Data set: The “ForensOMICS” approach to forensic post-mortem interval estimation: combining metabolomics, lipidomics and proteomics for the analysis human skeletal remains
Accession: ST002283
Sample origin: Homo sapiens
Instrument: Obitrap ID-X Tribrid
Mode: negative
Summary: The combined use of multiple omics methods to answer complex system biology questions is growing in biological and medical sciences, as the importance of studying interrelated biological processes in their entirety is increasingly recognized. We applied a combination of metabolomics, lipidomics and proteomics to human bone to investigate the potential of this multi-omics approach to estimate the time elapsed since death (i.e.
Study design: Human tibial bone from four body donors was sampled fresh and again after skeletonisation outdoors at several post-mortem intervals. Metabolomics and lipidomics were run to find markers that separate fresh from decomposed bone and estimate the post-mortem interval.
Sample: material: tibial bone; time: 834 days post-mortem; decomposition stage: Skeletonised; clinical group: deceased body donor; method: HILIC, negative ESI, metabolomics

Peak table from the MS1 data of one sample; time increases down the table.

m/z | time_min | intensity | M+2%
959.725 | 2.09 | 3.7e4 | -
658.331 | 2.09 | 3.5e4 | -
483.272 | 2.09 | 3.4e4 | -
1011.739 | 2.10 | 1.7e5 | -
419.206 | 2.10 | 9.5e4 | -
425.203 | 2.10 | 9.3e4 | -
1079.726 | 2.10 | 7.7e4 | -
937.736 | 2.10 | 5.9e4 | -
656.531 | 2.10 | 3.6e4 | -
748.621 | 2.10 | 3.4e4 | -
521.419 | 2.10 | 3.4e4 | -
684.479 | 2.11 | 7.4e4 | -
1005.721 | 2.11 | 4.8e4 | -
1063.701 | 2.11 | 4.7e4 | -
421.242 | 2.11 | 3.6e4 | -
741.456 | 2.12 | 1.5e5 | -
763.436 | 2.12 | 1.2e5 | -
679.464 | 2.12 | 1.0e5 | 44
391.130 | 2.12 | 9.2e4 | -
713.471 | 2.12 | 6.8e4 | -
452.222 | 2.12 | 6.1e4 | -
706.479 | 2.12 | 5.5e4 | -
784.508 | 2.12 | 5.0e4 | -
769.531 | 2.12 | 5.0e4 | -
481.351 | 2.12 | 4.0e4 | -
481.294 | 2.13 | 1.9e5 | -
629.516 | 2.13 | 9.3e4 | -
607.456 | 2.13 | 7.1e4 | -
478.294 | 2.13 | 6.2e4 | -
819.450 | 2.13 | 6.0e4 | -
585.507 | 2.13 | 6.0e4 | -
374.268 | 2.13 | 6.0e4 | -
771.562 | 2.13 | 5.6e4 | -
811.526 | 2.13 | 5.4e4 | -
798.571 | 2.13 | 4.9e4 | -
417.284 | 2.13 | 4.9e4 | -
1080.730 | 2.13 | 4.5e4 | -
481.223 | 2.13 | 4.3e4 | -
449.326 | 2.13 | 4.0e4 | -
613.110 | 2.13 | 4.0e4 | 42
843.578 | 2.13 | 3.9e4 | -
773.454 | 2.13 | 3.9e4 | -
674.581 | 2.13 | 3.9e4 | -
477.122 | 2.13 | 3.7e4 | -
807.550 | 2.13 | 3.4e4 | -
825.467 | 2.14 | 1.1e5 | -
794.536 | 2.14 | 9.3e4 | -
634.536 | 2.14 | 6.8e4 | -
534.321 | 2.14 | 5.7e4 | -
703.444 | 2.14 | 5.2e4 | -
747.451 | 2.14 | 4.8e4 | -
493.191 | 2.14 | 4.5e4 | -
479.280 | 2.14 | 4.4e4 | -
785.514 | 2.14 | 4.3e4 | -
887.437 | 2.14 | 4.2e4 | -
433.294 | 2.14 | 4.2e4 | -
871.613 | 2.14 | 3.8e4 | -
483.367 | 2.14 | 3.6e4 | -
723.489 | 2.14 | 3.6e4 | -
471.296 | 2.15 | 1.6e5 | -
497.202 | 2.15 | 1.4e5 | -
411.252 | 2.15 | 1.2e5 | -
578.407 | 2.15 | 1.1e5 | -
795.538 | 2.15 | 8.1e4 | -
611.400 | 2.15 | 6.9e4 | -
675.557 | 2.15 | 5.3e4 | -
572.210 | 2.15 | 4.7e4 | -
495.047 | 2.15 | 4.4e4 | -
821.561 | 2.15 | 4.2e4 | -
465.263 | 2.15 | 4.0e4 | -
622.433 | 2.15 | 3.9e4 | -
383.315 | 2.15 | 3.4e4 | -
704.574 | 2.16 | 1.7e5 | -
556.347 | 2.16 | 1.4e5 | -
665.006 | 2.16 | 1.4e5 | -
545.282 | 2.16 | 1.1e5 | 56
538.315 | 2.16 | 1.0e5 | -
565.190 | 2.16 | 9.4e4 | -
509.176 | 2.16 | 8.9e4 | -
616.985 | 2.16 | 7.2e4 | -
893.454 | 2.16 | 5.5e4 | -
526.355 | 2.16 | 5.1e4 | -
876.505 | 2.16 | 5.0e4 | -
577.164 | 2.16 | 4.8e4 | -
662.991 | 2.16 | 4.8e4 | -
509.331 | 2.16 | 4.7e4 | -
443.351 | 2.16 | 4.2e4 | -
507.272 | 2.16 | 4.1e4 | -
878.519 | 2.16 | 3.8e4 | -
640.198 | 2.16 | 3.4e4 | -
373.044 | 2.17 | 1.9e5 | 20
659.115 | 2.17 | 1.2e5 | 44
415.316 | 2.17 | 1.1e5 | -
433.101 | 2.17 | 4.7e4 | -
645.151 | 2.17 | 4.0e4 | -
488.333 | 2.17 | 3.6e4 | -
707.181 | 2.18 | 6.7e4 | -
579.411 | 2.18 | 3.8e4 | -
583.118 | 2.19 | 7.7e4 | 40
523.069 | 2.19 | 4.7e4 | -
365.234 | 2.19 | 4.6e4 | -
701.164 | 2.19 | 4.0e4 | -
769.151 | 2.19 | 3.9e4 | -
651.472 | 2.19 | 3.9e4 | -
415.284 | 2.19 | 3.6e4 | -
526.308 | 2.20 | 1.9e5 | 28
650.313 | 2.20 | 1.3e5 | -
450.261 | 2.20 | 8.1e4 | -
416.336 | 2.20 | 5.8e4 | -
521.072 | 2.20 | 3.6e4 | -
727.479 | 2.20 | 3.5e4 | -
619.115 | 2.20 | 3.4e4 | -
553.327 | 2.21 | 1.9e5 | -
427.247 | 2.21 | 6.2e4 | -
805.620 | 2.21 | 3.5e4 | -
379.117 | 2.21 | 3.5e4 | -
503.326 | 2.21 | 8.3e4 | -
395.242 | 2.21 | 7.2e4 | -
447.310 | 2.21 | 6.5e4 | -
625.416 | 2.21 | 5.2e4 | -
356.095 | 2.21 | 3.8e4 | -
612.298 | 2.21 | 3.5e4 | -
511.083 | 2.22 | 1.0e5 | -
513.080 | 2.22 | 9.1e4 | 40
375.165 | 2.22 | 6.4e4 | -
564.329 | 2.23 | 5.0e4 | -
465.321 | 2.23 | 3.5e4 | -
730.998 | 2.24 | 6.3e4 | -
412.121 | 2.24 | 3.6e4 | -
715.003 | 2.25 | 7.9e4 | -
512.087 | 2.25 | 3.6e4 | -
623.433 | 2.25 | 3.5e4 | -
414.299 | 2.26 | 9.5e4 | -
737.504 | 2.26 | 4.4e4 | -
479.138 | 2.26 | 3.9e4 | -
529.342 | 2.26 | 3.7e4 | -
627.144 | 2.26 | 3.6e4 | -
409.261 | 2.26 | 3.5e4 | -
589.374 | 2.26 | 3.4e4 | -
680.439 | 2.27 | 1.9e5 | 14
894.516 | 2.27 | 1.5e5 | 26
559.345 | 2.27 | 7.7e4 | -
407.185 | 2.28 | 1.1e5 | -
475.342 | 2.28 | 8.7e4 | -
421.297 | 2.28 | 7.6e4 | -
513.099 | 2.28 | 5.5e4 | -
741.494 | 2.28 | 5.2e4 | -
443.057 | 2.28 | 3.9e4 | -
354.300 | 2.28 | 3.7e4 | -
460.305 | 2.29 | 1.3e5 | -
515.096 | 2.29 | 6.6e4 | -
370.295 | 2.29 | 3.6e4 | -
739.475 | 2.29 | 3.6e4 | -
445.258 | 2.30 | 8.6e4 | -
530.368 | 2.31 | 6.1e4 | -
1077.625 | 2.31 | 3.6e4 | -
555.329 | 2.32 | 1.6e5 | -
738.366 | 2.32 | 8.7e4 | -
401.141 | 2.32 | 8.5e4 | -
885.588 | 2.32 | 8.4e4 | -
525.085 | 2.32 | 7.6e4 | -
523.087 | 2.32 | 6.7e4 | -
749.504 | 2.32 | 5.6e4 | -
814.560 | 2.32 | 3.6e4 | -
631.531 | 2.33 | 1.5e5 | -
484.308 | 2.33 | 9.6e4 | -
519.321 | 2.33 | 4.8e4 | -
380.315 | 2.33 | 4.2e4 | -
625.448 | 2.33 | 3.5e4 | -
559.046 | 2.34 | 1.6e5 | 45
557.048 | 2.34 | 9.4e4 | -
751.519 | 2.34 | 8.3e4 | -
507.120 | 2.34 | 7.0e4 | 29
639.432 | 2.34 | 5.9e4 | -
655.441 | 2.34 | 5.2e4 | -
368.315 | 2.34 | 5.0e4 | -
724.465 | 2.35 | 1.5e5 | 19
495.404 | 2.35 | 9.9e4 | -
376.295 | 2.35 | 9.4e4 | -
960.622 | 2.35 | 8.3e4 | -
601.373 | 2.36 | 6.0e4 | -
562.413 | 2.37 | 1.1e5 | -
427.088 | 2.37 | 3.6e4 | -
355.153 | 2.38 | 1.3e5 | -
755.508 | 2.38 | 9.3e4 | -
425.091 | 2.38 | 6.0e4 | -
402.299 | 2.38 | 5.8e4 | -
654.407 | 2.38 | 5.2e4 | -
657.547 | 2.38 | 4.6e4 | -
694.455 | 2.38 | 4.1e4 | -
457.315 | 2.39 | 5.7e4 | -
879.511 | 2.40 | 5.3e4 | -
815.402 | 2.40 | 5.0e4 | -
447.062 | 2.41 | 1.9e5 | -
620.498 | 2.41 | 1.2e5 | -
611.487 | 2.41 | 1.2e5 | -
497.419 | 2.41 | 1.1e5 | -
653.404 | 2.41 | 9.0e4 | -
849.592 | 2.41 | 3.6e4 | -
691.396 | 2.42 | 2.1e5 | 33
655.419 | 2.42 | 2.0e5 | 18
718.415 | 2.42 | 1.2e5 | -
394.331 | 2.42 | 8.5e4 | -
657.136 | 2.42 | 7.6e4 | 50
753.491 | 2.42 | 5.8e4 | -
393.261 | 2.42 | 5.0e4 | -
769.412 | 2.42 | 3.5e4 | -
540.329 | 2.43 | 1.7e5 | -
733.134 | 2.43 | 1.0e5 | 48
823.577 | 2.43 | 5.4e4 | -
432.310 | 2.43 | 3.6e4 | -
750.480 | 2.44 | 1.6e5 | 17
449.060 | 2.44 | 5.5e4 | -
837.593 | 2.44 | 4.4e4 | -
730.437 | 2.45 | 1.2e5 | -
566.344 | 2.45 | 1.0e5 | -
605.422 | 2.45 | 8.5e4 | -
453.357 | 2.45 | 7.6e4 | -
847.578 | 2.45 | 7.3e4 | -
443.347 | 2.45 | 7.0e4 | -
494.068 | 2.45 | 6.8e4 | -
772.484 | 2.45 | 6.4e4 | -
771.523 | 2.45 | 4.8e4 | -
821.562 | 2.45 | 4.6e4 | -
439.352 | 2.45 | 4.2e4 | -
644.381 | 2.45 | 4.1e4 | -
573.450 | 2.45 | 3.9e4 | -
495.065 | 2.45 | 3.8e4 | -
825.592 | 2.45 | 3.7e4 | -
565.445 | 2.45 | 3.6e4 | -
377.299 | 2.45 | 3.5e4 | -
794.528 | 2.45 | 3.5e4 | -
576.428 | 2.45 | 1.1e5 | -
451.309 | 2.45 | 1.0e5 | -
472.337 | 2.45 | 7.5e4 | -
606.439 | 2.45 | 6.7e4 | -
592.464 | 2.45 | 6.4e4 | -
469.276 | 2.45 | 5.6e4 | -
570.338 | 2.45 | 5.5e4 | -
600.374 | 2.45 | 5.1e4 | -
463.287 | 2.45 | 4.5e4 | -
738.479 | 2.45 | 3.9e4 | -
470.280 | 2.45 | 3.6e4 | -
479.328 | 2.46 | 1.5e5 | -
683.421 | 2.46 | 6.7e4 | 23
523.435 | 2.46 | 5.6e4 | -
618.482 | 2.46 | 3.8e4 | -
489.324 | 2.46 | 3.7e4 | -
852.611 | 2.46 | 3.6e4 | -
367.085 | 2.46 | 3.5e4 | -
421.069 | 2.47 | 1.5e5 | -
573.197 | 2.47 | 1.5e5 | -
769.522 | 2.47 | 1.1e5 | -
416.282 | 2.47 | 1.0e5 | -
482.086 | 2.47 | 6.7e4 | -
653.447 | 2.47 | 6.7e4 | -
891.515 | 2.47 | 4.5e4 | -
398.268 | 2.47 | 4.4e4 | -
465.303 | 2.47 | 3.6e4 | -
495.181 | 2.48 | 1.2e5 | 50
544.220 | 2.48 | 5.6e4 | -
439.304 | 2.48 | 5.3e4 | -
699.503 | 2.48 | 4.2e4 | -
499.435 | 2.49 | 1.5e5 | -
522.200 | 2.49 | 9.1e4 | -
546.418 | 2.49 | 7.1e4 | -
425.362 | 2.49 | 6.3e4 | -
620.188 | 2.49 | 5.4e4 | -
851.608 | 2.49 | 4.9e4 | -
893.527 | 2.49 | 4.8e4 | -
709.450 | 2.49 | 4.2e4 | -
508.211 | 2.49 | 3.7e4 | -
459.204 | 2.50 | 7.2e4 | -
619.186 | 2.50 | 6.8e4 | -
409.255 | 2.50 | 4.4e4 | -
613.392 | 2.50 | 4.3e4 | -
984.667 | 2.50 | 4.2e4 | -
422.326 | 2.51 | 1.1e5 | -
767.506 | 2.51 | 7.9e4 | -
731.439 | 2.51 | 7.4e4 | -
442.195 | 2.51 | 5.6e4 | -
577.227 | 2.51 | 4.5e4 | -
701.162 | 2.51 | 4.4e4 | -
469.127 | 2.51 | 4.3e4 | -
586.375 | 2.51 | 3.8e4 | -
355.320 | 2.51 | 3.7e4 | -
1023.646 | 2.51 | 3.7e4 | -
484.399 | 2.51 | 3.6e4 | -
853.621 | 2.51 | 3.4e4 | -
493.068 | 2.52 | 1.4e5 | -
591.461 | 2.52 | 1.2e5 | -
425.316 | 2.52 | 8.9e4 | -
579.224 | 2.52 | 4.7e4 | -
549.451 | 2.52 | 4.2e4 | -
787.502 | 2.52 | 3.7e4 | -
353.141 | 2.53 | 2.0e5 | -
648.493 | 2.53 | 1.1e5 | -
553.034 | 2.53 | 9.7e4 | -
536.197 | 2.53 | 6.6e4 | -
500.438 | 2.53 | 5.4e4 | -
612.390 | 2.53 | 5.1e4 | -
531.356 | 2.53 | 4.8e4 | -
585.490 | 2.53 | 4.5e4 | -
986.637 | 2.53 | 4.2e4 | -
697.487 | 2.53 | 4.1e4 | -
791.507 | 2.53 | 4.0e4 | -
512.175 | 2.53 | 3.9e4 | -
370.159 | 2.53 | 3.8e4 | -
365.130 | 2.53 | 3.6e4 | -
792.515 | 2.53 | 3.5e4 | -
645.493 | 2.53 | 3.5e4 | -
622.416 | 2.54 | 5.9e4 | -
485.346 | 2.54 | 3.9e4 | -
401.229 | 2.55 | 8.7e4 | -
374.210 | 2.55 | 8.6e4 | -
695.468 | 2.55 | 3.9e4 | -
524.334 | 2.55 | 3.6e4 | -
552.349 | 2.55 | 3.4e4 | -
607.455 | 2.56 | 7.5e4 | -
433.330 | 2.56 | 6.0e4 | -
498.216 | 2.56 | 4.1e4 | -
384.239 | 2.56 | 3.7e4 | -
504.316 | 2.56 | 3.5e4 | -
525.364 | 2.57 | 1.4e5 | -
794.570 | 2.57 | 1.1e5 | -
499.362 | 2.57 | 8.9e4 | -
646.477 | 2.57 | 5.1e4 | -
506.289 | 2.57 | 5.0e4 | -
542.354 | 2.58 | 1.3e5 | -
798.565 | 2.58 | 9.5e4 | -
1037.665 | 2.58 | 5.6e4 | -
465.226 | 2.58 | 4.8e4 | -
552.418 | 2.58 | 3.7e4 | -
605.441 | 2.58 | 3.5e4 | -
515.335 | 2.59 | 1.1e5 | 33
617.404 | 2.59 | 9.6e4 | -
783.538 | 2.59 | 9.3e4 | 32
639.341 | 2.59 | 6.3e4 | -
511.308 | 2.59 | 5.8e4 | -
685.391 | 2.59 | 4.9e4 | -
560.347 | 2.59 | 3.5e4 | -
355.284 | 2.59 | 3.4e4 | -
381.335 | 2.60 | 4.6e4 | -
571.109 | 2.60 | 3.4e4 | -
463.341 | 2.61 | 2.0e5 | -
372.274 | 2.61 | 5.6e4 | -
379.156 | 2.61 | 5.3e4 | -
509.419 | 2.61 | 4.3e4 | -
419.351 | 2.61 | 3.7e4 | -
353.182 | 2.62 | 8.0e4 | 18
526.349 | 2.62 | 5.7e4 | -
403.117 | 2.62 | 4.4e4 | -
524.369 | 2.62 | 4.0e4 | -
772.374 | 2.63 | 5.5e4 | -
485.067 | 2.63 | 3.9e4 | -
781.523 | 2.65 | 8.8e4 | -
792.554 | 2.65 | 8.7e4 | -
485.289 | 2.65 | 6.3e4 | -
641.425 | 2.65 | 5.9e4 | -
614.403 | 2.65 | 4.3e4 | -
442.892 | 2.66 | 3.8e4 | -
395.276 | 2.67 | 5.8e4 | -
730.328 | 2.67 | 3.8e4 | -
488.322 | 2.67 | 3.6e4 | -
782.526 | 2.68 | 4.6e4 | -
641.460 | 2.68 | 3.4e4 | -
797.552 | 2.69 | 1.4e5 | -
921.558 | 2.69 | 7.4e4 | -
659.563 | 2.69 | 6.7e4 | -
734.486 | 2.69 | 6.1e4 | -
726.385 | 2.69 | 4.4e4 | -
768.425 | 2.69 | 4.1e4 | -
778.454 | 2.70 | 1.3e5 | -
755.506 | 2.70 | 6.0e4 | -
731.155 | 2.70 | 5.5e4 | 62
795.444 | 2.70 | 4.9e4 | -
523.070 | 2.70 | 4.3e4 | -
455.409 | 2.70 | 4.1e4 | -
409.200 | 2.70 | 4.0e4 | -
521.073 | 2.70 | 3.6e4 | -
454.327 | 2.70 | 3.4e4 | -
491.228 | 2.72 | 5.1e4 | -
799.553 | 2.72 | 4.9e4 | -
697.487 | 2.73 | 5.7e4 | -
919.544 | 2.73 | 5.4e4 | -
824.573 | 2.73 | 4.9e4 | -
374.905 | 2.73 | 3.8e4 | -
875.569 | 2.73 | 3.5e4 | -
404.326 | 2.74 | 4.8e4 | -
582.319 | 2.74 | 3.9e4 | -
573.378 | 2.75 | 8.1e4 | -
667.372 | 2.75 | 7.6e4 | -
374.326 | 2.76 | 5.2e4 | -
808.153 | 2.76 | 4.6e4 | -
600.282 | 2.76 | 4.1e4 | -
570.385 | 2.77 | 1.4e5 | -
575.466 | 2.77 | 1.3e5 | -
503.296 | 2.77 | 1.2e5 | -
795.538 | 2.77 | 1.1e5 | -
403.322 | 2.77 | 8.9e4 | -
